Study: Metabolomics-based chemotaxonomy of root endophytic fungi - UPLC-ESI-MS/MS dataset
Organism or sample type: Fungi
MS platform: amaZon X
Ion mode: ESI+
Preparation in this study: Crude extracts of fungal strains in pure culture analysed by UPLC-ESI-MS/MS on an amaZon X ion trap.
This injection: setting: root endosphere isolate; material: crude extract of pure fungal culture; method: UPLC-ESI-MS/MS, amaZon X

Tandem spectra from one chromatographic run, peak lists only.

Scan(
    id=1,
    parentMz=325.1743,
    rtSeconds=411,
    masses=[137.1002, 193.0583, 194.0707, 211.0690, 306.2160, 307.1010],
    heights=[111, 1000, 45, 55, 43, 169]
)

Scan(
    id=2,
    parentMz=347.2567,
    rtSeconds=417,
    masses=[155.0494, 189.0721, 190.1057, 204.0533, 215.0414, 215.9776, 233.0323, 275.0778, 278.9281, 293.0230, 319.2522, 327.1171, 328.1670, 329.1157, 330.2036],
    heights=[338, 1000, 55, 64, 821, 54, 131, 204, 47, 43, 130, 83, 146, 291, 67]
)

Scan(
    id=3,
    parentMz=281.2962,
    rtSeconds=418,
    masses=[109.1086, 135.0279, 149.0281, 173.0536, 180.0138, 185.1750, 187.1395, 189.0502, 191.0845, 203.1563, 209.0566, 217.1091, 221.1961, 223.2671, 245.0979, 246.0977, 263.1397],
    heights=[43, 67, 117, 124, 122, 49, 53, 71, 59, 55, 43, 105, 65, 44, 1000, 128, 439]
)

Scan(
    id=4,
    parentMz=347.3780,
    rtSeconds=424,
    masses=[149.0347, 155.0904, 173.1538, 189.0757, 191.0255, 215.0457, 223.0878, 233.0682, 249.9517, 275.0380, 277.0713, 282.2590, 283.1906, 285.1423, 286.9498, 289.0421, 301.1898, 303.1580, 311.0305, 319.2422, 328.0753, 329.1075, 330.0820, 331.1696],
    heights=[59, 223, 62, 1000, 54, 653, 68, 122, 50, 225, 64, 53, 55, 95, 47, 51, 55, 56, 67, 55, 107, 428, 47, 89]
)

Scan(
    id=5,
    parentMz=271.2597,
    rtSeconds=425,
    masses=[135.0985, 137.0900, 159.0965, 166.2094, 173.1469, 182.1107, 182.9897, 186.1841, 189.0221, 196.0093, 200.0566, 203.0611, 206.0937, 207.9906, 210.1075, 211.0276, 212.0842, 215.0974, 216.2346, 217.0252, 219.0153, 220.9923, 229.1812, 230.1150, 231.1821, 233.1638, 234.1613, 235.0362, 242.8979, 243.1042, 251.1607, 252.1034, 253.1840, 254.1780, 255.1667],
    heights=[140, 76, 141, 90, 85, 219, 82, 136, 75, 108, 90, 227, 110, 99, 99, 106, 83, 139, 81, 98, 75, 164, 446, 120, 106, 176, 305, 363, 98, 153, 813, 1000, 261, 86, 141]
)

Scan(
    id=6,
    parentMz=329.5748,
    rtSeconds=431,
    masses=[151.9289, 161.0510, 164.9729, 170.1918, 179.0088, 196.1478, 220.9536, 229.0781, 230.9531, 231.2036, 232.1057, 233.0963, 234.1342, 238.8668, 247.0890, 249.2361, 249.9903, 257.0234, 264.1691, 267.0906, 268.0459, 271.0757, 273.1033, 281.9281, 285.1291, 286.2092, 287.2388, 289.0775, 293.0649, 294.2530, 297.8660, 303.0529, 310.0543, 311.1247, 312.0784, 313.1694],
    heights=[91, 58, 73, 58, 147, 77, 227, 110, 102, 57, 150, 117, 56, 58, 504, 105, 57, 98, 78, 547, 104, 81, 599, 81, 728, 72, 68, 423, 214, 71, 55, 53, 226, 1000, 65, 392]
)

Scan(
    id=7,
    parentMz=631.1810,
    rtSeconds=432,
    masses=[188.9686, 235.0223, 307.1209, 325.0775, 348.1159, 349.1686, 351.1276, 363.1002, 364.0770, 369.1855, 370.1420, 387.1112, 388.0748, 405.1191, 406.0897, 443.1083, 456.1360, 461.0060, 465.1701, 479.1823, 501.1696, 517.0997, 528.2299, 539.0759, 540.1221, 558.0804, 559.0695, 585.3033, 594.1157, 595.1453, 596.2357, 611.1577, 612.2424, 613.1712, 614.1724, 615.1631],
    heights=[66, 52, 86, 106, 84, 81, 71, 64, 70, 73, 68, 412, 86, 371, 82, 101, 54, 69, 57, 55, 56, 51, 138, 52, 66, 75, 150, 57, 53, 77, 179, 114, 456, 473, 1000, 289]
)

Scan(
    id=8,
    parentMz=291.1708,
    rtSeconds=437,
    masses=[109.1440, 175.0899, 177.0988, 179.0839, 183.0779, 193.1110, 201.0768, 203.0224, 217.0926, 221.0554, 222.0407, 223.0348, 227.1478, 231.0958, 239.0166, 245.1177, 247.1249, 249.0852, 255.1258, 273.1149, 274.1028],
    heights=[158, 56, 315, 80, 67, 128, 41, 127, 45, 1000, 117, 54, 41, 85, 187, 177, 257, 249, 83, 938, 133]
)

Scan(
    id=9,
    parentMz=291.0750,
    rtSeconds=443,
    masses=[109.1323, 110.1052, 149.1140, 159.0667, 173.0525, 175.0597, 177.0877, 179.0822, 183.0839, 193.0282, 200.9425, 203.0549, 205.0795, 217.0494, 219.1172, 221.0396, 222.1056, 227.1186, 231.1040, 233.1163, 239.0491, 245.1199, 246.1485, 247.1130, 249.1214, 255.1219, 263.0652, 271.0771, 273.0966, 274.0795, 289.1017],
    heights=[95, 55, 81, 49, 44, 75, 313, 111, 90, 101, 42, 180, 42, 68, 43, 910, 112, 73, 50, 40, 204, 211, 54, 346, 233, 62, 41, 105, 1000, 94, 59]
)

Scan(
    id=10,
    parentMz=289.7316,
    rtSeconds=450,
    masses=[107.1058, 173.0528, 175.1509, 177.0697, 179.1647, 187.1172, 189.0417, 191.0883, 193.0733, 201.0765, 203.0553, 207.1215, 211.0627, 215.0845, 219.0348, 221.0208, 225.1907, 227.1448, 229.1092, 230.0669, 231.0627, 232.0478, 239.0843, 243.1400, 245.1158, 247.0597, 253.0614, 261.1138, 271.0876, 272.0663, 273.0759],
    heights=[232, 323, 57, 219, 40, 67, 45, 490, 43, 71, 113, 70, 50, 69, 48, 227, 72, 111, 455, 56, 930, 102, 70, 180, 1000, 215, 235, 355, 788, 203, 122]
)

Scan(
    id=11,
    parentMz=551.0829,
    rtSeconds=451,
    masses=[285.0793, 289.0916, 290.0845, 383.1250, 399.1341, 401.1688, 407.2035, 419.1888, 431.1101, 437.1147, 489.1697, 497.0904, 512.9995, 514.2025, 515.1618, 516.0934, 531.1573, 531.9306, 532.1965, 532.4242, 533.1525, 534.1397],
    heights=[67, 1000, 157, 58, 50, 60, 65, 54, 43, 74, 62, 47, 52, 49, 198, 94, 328, 71, 93, 62, 553, 270]
)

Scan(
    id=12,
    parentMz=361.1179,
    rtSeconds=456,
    masses=[167.0982, 247.1254, 248.1940, 271.1696, 285.1318, 286.1398, 293.1087, 299.1161, 311.0924, 317.1339, 318.2354, 329.1389, 343.0802, 344.1204],
    heights=[51, 226, 57, 67, 147, 41, 101, 142, 73, 419, 45, 87, 1000, 195]
)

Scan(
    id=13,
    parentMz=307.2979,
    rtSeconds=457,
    masses=[156.1122, 165.1514, 191.1048, 243.1621, 247.1111, 248.1766, 271.1337, 288.1178, 289.1379, 290.0758],
    heights=[63, 58, 647, 71, 348, 58, 168, 41, 1000, 53]
)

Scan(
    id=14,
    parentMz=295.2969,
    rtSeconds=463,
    masses=[109.1289, 135.1266, 173.1030, 175.1254, 189.1526, 203.0830, 217.2079, 227.1476, 245.1175, 246.1113, 277.1865],
    heights=[71, 60, 83, 53, 145, 47, 57, 118, 1000, 181, 240]
)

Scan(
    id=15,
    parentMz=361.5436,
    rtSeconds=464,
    masses=[153.1153, 193.0406, 207.0898, 227.0258, 231.0526, 245.0910, 247.1398, 255.1356, 257.0684, 262.0646, 265.0931, 272.1802, 275.0007, 277.0901, 278.9505, 285.0012, 286.0794, 297.1400, 299.2279, 300.1881, 305.2405, 311.0070, 315.0899, 317.0940, 318.0860, 319.1837, 325.1227, 329.1177, 329.9117, 331.0587, 342.0936, 343.0550, 344.0984, 345.1010, 346.9473, 349.0266],
    heights=[47, 91, 41, 56, 42, 60, 40, 42, 81, 78, 56, 42, 237, 416, 61, 147, 63, 82, 178, 72, 46, 76, 81, 437, 69, 58, 127, 565, 44, 519, 232, 1000, 105, 598, 122, 48]
)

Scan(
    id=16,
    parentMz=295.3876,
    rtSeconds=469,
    masses=[109.0934, 161.1980, 173.1316, 189.1547, 203.1084, 217.1800, 227.1459, 241.1959, 245.1154, 246.1341, 259.1183, 277.1473, 278.1403],
    heights=[63, 42, 70, 127, 53, 57, 63, 46, 1000, 56, 80, 515, 55]
)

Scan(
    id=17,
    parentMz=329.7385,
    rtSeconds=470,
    masses=[248.0636, 257.1317, 259.1071, 285.1158, 286.1455, 311.0596, 312.1216],
    heights=[100, 49, 72, 1000, 128, 342, 78]
)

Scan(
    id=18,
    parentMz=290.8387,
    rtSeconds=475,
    masses=[109.1391, 113.1037, 175.0712, 177.0701, 178.1377, 179.1049, 183.0442, 193.1020, 203.0494, 221.0530, 222.0829, 227.0759, 231.0426, 239.0636, 245.0919, 247.0884, 249.1335, 261.0954, 262.1374, 263.1236, 271.1057, 272.0820, 273.1120, 274.1188],
    heights=[98, 80, 51, 1000, 68, 83, 73, 64, 147, 668, 65, 60, 42, 177, 100, 179, 178, 602, 57, 66, 508, 84, 604, 111]
)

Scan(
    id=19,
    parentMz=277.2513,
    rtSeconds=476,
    masses=[135.0984, 159.0944, 177.0654, 187.1308, 203.0392, 205.0739, 206.0845, 223.0472, 224.0471, 224.8197, 235.0757, 236.0459, 245.0933, 249.1492, 259.0500],
    heights=[65, 41, 157, 42, 53, 996, 121, 711, 56, 60, 1000, 46, 377, 94, 113]
)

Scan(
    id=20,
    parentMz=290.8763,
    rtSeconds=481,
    masses=[113.0885, 149.1173, 175.0924, 177.0978, 178.1087, 179.0184, 193.0772, 203.0896, 221.0321, 222.0934, 227.1532, 231.0982, 239.0426, 245.1452, 247.1337, 249.1078, 255.2018, 261.0940, 262.1315, 271.0985, 272.0881, 273.1150, 274.1660],
    heights=[52, 47, 55, 1000, 119, 107, 87, 109, 697, 66, 53, 70, 169, 177, 219, 183, 43, 335, 57, 341, 51, 657, 58]
)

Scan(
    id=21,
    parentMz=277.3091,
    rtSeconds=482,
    masses=[149.1629, 177.1353, 187.0673, 203.0665, 205.0667, 206.0433, 217.1130, 223.0757, 235.0712, 245.0736, 249.1028, 259.0084],
    heights=[41, 159, 77, 137, 1000, 49, 84, 542, 487, 358, 86, 90]
)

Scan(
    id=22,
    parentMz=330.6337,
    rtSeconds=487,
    masses=[216.9618, 257.1255, 259.0557, 285.0990, 286.0862, 287.0825, 311.1032, 312.0985, 313.1729],
    heights=[49, 42, 418, 1000, 234, 101, 193, 45, 208]
)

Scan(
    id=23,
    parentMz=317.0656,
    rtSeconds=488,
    masses=[165.0939, 178.9336, 191.0720, 201.0427, 234.9597, 236.0387, 241.1753, 245.2212, 256.2206, 259.1576, 267.1252, 271.2018, 272.0845, 273.0970, 278.9552, 280.2278, 285.0746, 286.0878, 296.0773, 297.1772, 298.2280, 299.1661],
    heights=[46, 49, 54, 40, 44, 168, 71, 85, 52, 105, 95, 94, 41, 497, 46, 364, 637, 71, 60, 794, 1000, 206]
)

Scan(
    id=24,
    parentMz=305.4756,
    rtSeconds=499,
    masses=[161.1323, 167.0840, 168.1266, 178.9950, 180.0316, 233.1196, 287.1293, 289.1186, 290.0453],
    heights=[42, 1000, 136, 178, 87, 96, 223, 614, 75]
)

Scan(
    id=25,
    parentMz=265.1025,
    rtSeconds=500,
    masses=[135.1417, 149.0885, 151.1545, 165.1334, 175.1397, 177.0818, 193.0841, 195.1549, 205.0714, 219.1772, 229.1493, 245.1257, 246.1049, 247.1401, 248.1446],
    heights=[81, 51, 58, 268, 65, 165, 276, 41, 48, 164, 46, 485, 100, 1000, 145]
)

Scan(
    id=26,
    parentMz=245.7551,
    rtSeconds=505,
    masses=[177.1219, 203.0562, 204.0227, 217.0597, 221.0299],
    heights=[113, 1000, 124, 102, 231]
)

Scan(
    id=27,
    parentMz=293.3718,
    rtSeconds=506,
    masses=[125.1025, 177.1204, 179.0965, 180.1502, 183.0488, 191.0578, 195.0678, 201.0935, 205.0296, 209.1439, 223.0630, 229.1674, 247.1425, 249.2032, 257.1124, 275.1418, 276.1542],
    heights=[45, 89, 129, 46, 120, 57, 58, 85, 104, 50, 235, 123, 509, 56, 236, 1000, 119]
)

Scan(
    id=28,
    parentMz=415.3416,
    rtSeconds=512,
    masses=[117.0837, 119.1103, 120.1253, 126.9872, 133.0304, 246.9981, 258.9406, 277.0396, 279.0461, 295.0728, 296.0525, 303.0712, 397.1224, 398.1293],
    heights=[68, 1000, 117, 79, 137, 57, 60, 115, 54, 391, 51, 79, 256, 66]
)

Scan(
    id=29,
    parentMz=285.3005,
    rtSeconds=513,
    masses=[145.1157, 149.0509, 196.2064, 201.1153, 203.9861, 215.0528, 216.0845, 226.2406, 229.1469, 233.8667, 241.0747, 243.1780, 257.0316, 266.1815, 267.0765, 267.8474, 268.2759],
    heights=[196, 85, 74, 71, 990, 78, 135, 88, 117, 44, 160, 82, 114, 900, 1000, 105, 46]
)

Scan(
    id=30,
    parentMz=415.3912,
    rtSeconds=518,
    masses=[117.0943, 119.1135, 120.1567, 127.1004, 133.0896, 151.1521, 246.9671, 276.9000, 277.1318, 278.9736, 295.0724, 296.0598, 303.1216, 304.1105, 353.1852, 371.1788, 397.1699, 398.1702, 399.1214],
    heights=[52, 1000, 182, 53, 140, 89, 51, 93, 68, 61, 424, 57, 185, 127, 52, 54, 290, 127, 97]
)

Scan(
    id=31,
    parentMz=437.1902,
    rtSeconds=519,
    masses=[191.1016, 228.0220, 243.1210, 259.1473, 273.1821, 291.0023, 294.7097, 303.0120, 317.0829, 323.1506, 333.1781, 344.7165, 351.1430, 355.1114, 361.0982, 369.0830, 385.2284, 390.0580, 391.0865, 391.9890, 393.0608, 399.1774, 401.1198, 402.1024, 409.0647, 410.2124, 418.0984, 418.7534, 419.1881, 420.2731],
    heights=[64, 78, 58, 56, 42, 62, 76, 107, 47, 60, 51, 54, 51, 40, 52, 54, 45, 1000, 377, 48, 82, 51, 45, 107, 80, 74, 436, 85, 519, 125]
)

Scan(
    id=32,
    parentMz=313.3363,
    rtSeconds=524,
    masses=[169.1268, 198.9858, 199.9274, 205.0044, 223.0208, 225.1682, 229.0916, 231.9898, 239.1785, 251.9908, 269.1653, 276.8594, 285.0847, 294.1451, 295.2267, 295.9314, 296.1956, 302.9594],
    heights=[55, 129, 42, 1000, 42, 59, 120, 187, 190, 99, 43, 46, 90, 337, 359, 120, 102, 72]
)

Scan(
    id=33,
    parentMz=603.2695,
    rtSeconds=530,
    masses=[313.1416, 314.1635, 567.2303, 584.1117, 585.1731, 586.0913, 587.1765],
    heights=[1000, 144, 66, 86, 242, 53, 43]
)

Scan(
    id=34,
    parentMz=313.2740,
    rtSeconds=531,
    masses=[171.0992, 189.0759, 205.0161, 231.0935, 277.1980, 278.2505, 293.1489, 294.0206, 295.1973, 296.1750],
    heights=[208, 64, 61, 42, 271, 53, 69, 44, 1000, 337]
)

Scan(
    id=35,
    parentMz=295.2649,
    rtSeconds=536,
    masses=[137.0939, 179.1178, 193.1498, 249.2223, 250.1783, 277.1877, 278.2205],
    heights=[106, 62, 226, 452, 62, 1000, 175]
)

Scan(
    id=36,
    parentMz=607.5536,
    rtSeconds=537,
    masses=[313.0986, 314.1393, 317.1494, 318.1620, 319.1381, 347.0618, 355.0912, 477.0726, 479.1861, 493.1868, 494.0923, 495.1786, 547.2354, 562.0769, 563.2056, 564.1766, 565.2299, 571.1328, 572.2338, 573.1351, 588.1937, 589.1361, 590.1548, 591.1780],
    heights=[132, 62, 1000, 146, 45, 48, 47, 52, 52, 115, 40, 183, 146, 46, 177, 42, 316, 46, 41, 103, 124, 326, 175, 410]
)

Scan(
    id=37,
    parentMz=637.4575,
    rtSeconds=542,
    masses=[313.1388, 347.1445, 349.1649, 350.1433, 383.1424, 384.1299, 505.1081, 523.1786, 524.1543, 575.2193, 576.2169, 593.2590, 594.2559, 595.2189, 601.1790, 618.3036, 619.1821, 620.1567, 621.1862],
    heights=[243, 348, 272, 73, 938, 207, 48, 542, 168, 381, 169, 514, 137, 52, 133, 65, 1000, 388, 87]
)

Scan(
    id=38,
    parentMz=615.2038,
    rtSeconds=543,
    masses=[203.0721, 221.0978, 233.0792, 273.1298, 274.1566, 291.1129, 291.7048, 292.2473, 307.1461, 307.6905, 307.9720, 308.3182, 325.1305, 326.1398, 343.2371, 427.2108, 505.1632, 506.2313, 533.1602, 534.2125, 543.1705, 544.1763, 551.2009, 561.1862, 561.8645, 562.1909, 579.1742, 579.5946, 580.1591, 595.1759, 596.0563, 596.2822, 596.5535, 597.1241, 597.5979, 598.1132],
    heights=[77, 72, 82, 236, 47, 356, 53, 113, 230, 61, 51, 53, 349, 61, 77, 100, 72, 58, 102, 61, 89, 105, 114, 1000, 59, 318, 613, 74, 181, 120, 66, 78, 64, 746, 55, 164]
)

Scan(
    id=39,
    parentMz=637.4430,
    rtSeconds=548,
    masses=[313.1374, 347.1364, 349.1693, 350.1442, 383.2083, 384.1913, 399.1920, 425.1336, 479.2202, 523.1643, 524.1597, 525.2321, 549.2501, 575.2640, 576.2402, 591.1704, 593.2134, 594.2153, 601.2008, 602.1536, 618.1923, 619.1897, 620.1942, 621.1548],
    heights=[285, 429, 402, 48, 320, 42, 68, 45, 105, 695, 243, 60, 48, 408, 155, 43, 537, 167, 141, 40, 96, 1000, 378, 96]
)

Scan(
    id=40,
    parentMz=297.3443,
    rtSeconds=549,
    masses=[135.1641, 137.1619, 147.1496, 149.0956, 161.1790, 163.1520, 165.1567, 173.2127, 177.1319, 179.1546, 233.2466, 234.2657, 243.2037, 244.2532, 261.1973, 262.1915, 279.1746, 280.2328],
    heights=[62, 55, 54, 48, 55, 55, 148, 50, 62, 41, 216, 54, 400, 90, 688, 138, 1000, 177]
)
